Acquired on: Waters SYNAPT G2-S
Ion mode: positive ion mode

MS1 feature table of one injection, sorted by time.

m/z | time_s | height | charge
325.871 | 839 | 3.6e2 | -
212.395 | 839 | 3.3e2 | -
293.858 | 839 | 3.1e2 | -
185.894 | 839 | 2.7e2 | -
379.783 | 839 | 2.5e2 | -
161.097 | 839 | 2.5e2 | -
202.426 | 839 | 2.1e2 | -
328.818 | 839 | 2.0e2 | -
390.817 | 839 | 2.0e2 | -
199.941 | 839 | 1.8e2 | -
204.949 | 839 | 1.6e2 | -
226.394 | 842 | 5.5e2 | -
172.862 | 842 | 5.3e2 | -
169.933 | 842 | 4.7e2 | -
194.947 | 842 | 4.0e2 | -
227.938 | 842 | 3.8e2 | -
142.931 | 842 | 2.4e2 | -
232.986 | 842 | 2.3e2 | -
128.952 | 842 | 2.2e2 | -
330.823 | 842 | 1.5e2 | -
276.884 | 847 | 6.4e2 | -
348.887 | 847 | 5.1e2 | -
273.888 | 847 | 4.4e2 | -
228.887 | 847 | 4.4e2 | -
131.970 | 847 | 3.3e2 | -
155.962 | 847 | 2.4e2 | -
156.994 | 847 | 2.4e2 | -
396.792 | 850 | 5.6e2 | -
229.144 | 850 | 2.6e2 | -
271.911 | 850 | 2.3e2 | -
114.935 | 850 | 1.6e2 | -
288.917 | 855 | 4.1e2 | -
115.941 | 855 | 1.9e2 | -
280.097 | 858 | 2.4e2 | -
226.909 | 858 | 2.0e2 | -
253.905 | 858 | 1.2e2 | -
232.984 | 861 | 3.0e2 | -
233.878 | 861 | 2.3e2 | -
157.962 | 861 | 2.0e2 | -
267.914 | 861 | 1.7e2 | -
195.949 | 861 | 1.3e2 | -
192.933 | 866 | 5.6e2 | -
251.897 | 866 | 3.1e2 | -
399.796 | 866 | 2.6e2 | -
347.814 | 866 | 2.2e2 | -
174.129 | 866 | 1.4e2 | -
217.895 | 870 | 3.7e2 | -
258.893 | 870 | 2.4e2 | -
218.912 | 870 | 1.5e2 | -
302.080 | 870 | 1.4e2 | -
115.980 | 870 | 1.3e2 | -
327.855 | 870 | 1.0e2 | -
335.864 | 874 | 5.1e2 | -
257.881 | 878 | 1.9e2 | -
